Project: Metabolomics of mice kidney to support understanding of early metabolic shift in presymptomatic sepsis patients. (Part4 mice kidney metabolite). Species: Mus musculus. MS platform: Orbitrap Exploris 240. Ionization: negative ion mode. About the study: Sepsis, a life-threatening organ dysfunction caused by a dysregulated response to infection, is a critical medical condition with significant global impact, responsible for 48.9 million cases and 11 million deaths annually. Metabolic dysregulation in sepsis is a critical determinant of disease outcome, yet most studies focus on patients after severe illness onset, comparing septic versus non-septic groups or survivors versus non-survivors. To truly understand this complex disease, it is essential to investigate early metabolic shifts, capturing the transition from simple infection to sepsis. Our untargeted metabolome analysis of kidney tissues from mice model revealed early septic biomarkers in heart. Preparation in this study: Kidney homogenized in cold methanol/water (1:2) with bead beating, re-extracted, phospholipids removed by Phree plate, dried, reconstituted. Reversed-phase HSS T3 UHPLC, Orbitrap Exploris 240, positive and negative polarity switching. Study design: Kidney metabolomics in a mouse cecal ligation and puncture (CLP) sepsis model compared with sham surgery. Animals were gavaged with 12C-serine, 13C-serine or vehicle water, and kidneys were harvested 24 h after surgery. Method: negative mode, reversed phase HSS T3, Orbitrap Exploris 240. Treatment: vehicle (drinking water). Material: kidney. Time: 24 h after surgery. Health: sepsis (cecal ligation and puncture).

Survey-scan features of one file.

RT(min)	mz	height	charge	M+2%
7.06	273.146	7.8e4	-	-
7.07	376.224	2.7e5	-	-
7.07	392.183	2.4e5	1	-
7.07	217.108	1.6e5	-	-
7.07	563.234	1.3e5	-	-
7.07	391.199	1.1e5	-	-
7.07	443.215	1.1e5	-	-
7.07	449.240	9.9e4	-	-
7.07	624.324	8.8e4	1	-
7.07	531.208	8.7e4	-	-
7.07	146.961	8.7e4	-	-
7.07	761.387	7.8e4	-	-
7.07	499.239	7.4e4	-	-
7.08	463.220	3.4e5	1	-
7.08	405.214	3.1e5	1	-
7.08	398.172	1.5e5	-	-
7.08	490.268	9.7e4	-	-
7.08	182.989	7.9e4	-	-
7.08	514.325	7.8e4	-	-
7.09	415.236	1.4e5	-	-
7.09	255.088	9.8e4	-	-
7.09	528.287	9.3e4	-	-
7.09	441.308	8.9e4	-	-
7.09	230.986	8.9e4	-	-
7.09	470.298	8.2e4	-	-
7.09	754.406	8.0e4	2	-
7.10	356.255	5.3e5	1	-
7.10	89.024	5.1e5	-	-
7.10	493.267	4.8e5	1	-
7.10	483.239	4.6e5	1	32
7.10	144.045	4.4e5	-	-
7.10	447.261	3.4e5	1	-
7.10	510.257	3.0e5	1	-
7.10	378.203	2.0e5	-	-
7.10	825.419	1.3e5	2	-
7.10	506.245	1.3e5	1	-
7.10	412.187	1.1e5	-	-
7.10	406.199	8.5e4	-	-
7.11	261.134	3.5e5	1	-
7.11	227.093	3.5e5	-	-
7.11	656.400	8.5e4	-	-
7.12	627.355	2.7e5	1	-
7.12	516.305	9.1e4	-	-
7.12	578.280	8.7e4	-	-
7.12	696.892	7.8e4	-	-
7.13	541.285	2.3e5	1	-
7.13	556.335	2.2e5	-	-
7.13	473.298	1.4e5	1	-
7.13	463.271	1.1e5	1	36
7.13	440.219	1.1e5	-	-
7.13	427.293	9.2e4	1	-
7.13	303.138	9.1e4	-	-
7.14	443.288	2.4e5	1	-
7.14	595.239	7.5e4	-	-
7.16	513.305	2.4e5	-	-
7.16	627.298	2.4e5	-	-
7.16	549.282	2.1e5	-	-
7.16	576.301	1.7e5	1	-
7.16	559.310	1.2e5	-	-
7.16	572.288	8.3e4	-	-
7.17	558.351	5.6e5	1	-
7.17	548.323	5.2e5	1	26
7.17	512.346	4.8e5	1	-
7.17	575.341	3.4e5	-	-
7.17	498.330	3.2e5	1	-
7.17	571.329	2.4e5	1	-
7.17	408.191	2.3e5	1	28
7.17	435.210	2.3e5	-	-
7.17	520.278	1.7e5	-	-
7.17	908.456	1.2e5	1	-
7.17	431.197	1.1e5	-	-
7.18	490.217	3.1e5	-	-
7.18	470.249	2.0e5	1	-
7.18	725.421	1.8e5	1	-
7.18	412.201	1.2e5	-	-
7.18	439.220	9.2e4	-	-
7.18	514.325	8.2e4	-	-
7.19	239.093	4.1e5	1	-
7.19	388.245	1.5e5	-	-
7.19	415.236	1.2e5	-	-
7.19	504.260	1.1e5	1	-
7.19	582.275	9.0e4	-	-
7.19	195.103	8.3e4	-	-
7.19	514.289	7.9e4	-	-
7.20	527.270	2.7e5	1	-
7.20	413.277	1.7e5	1	-
7.20	449.254	1.7e5	1	26
7.20	459.283	1.6e5	1	-
7.20	727.332	1.5e5	-	-
7.20	342.240	1.4e5	-	-
7.20	613.339	1.4e5	1	-
7.20	476.273	1.1e5	-	-
7.20	649.316	1.0e5	-	-
7.20	676.335	9.4e4	-	-
7.20	672.321	9.1e4	1	-
7.21	529.250	2.2e5	1	-
7.21	415.256	1.8e5	1	-
7.21	451.233	1.5e5	1	30
7.21	461.261	1.2e5	-	-
7.21	478.252	1.1e5	-	-
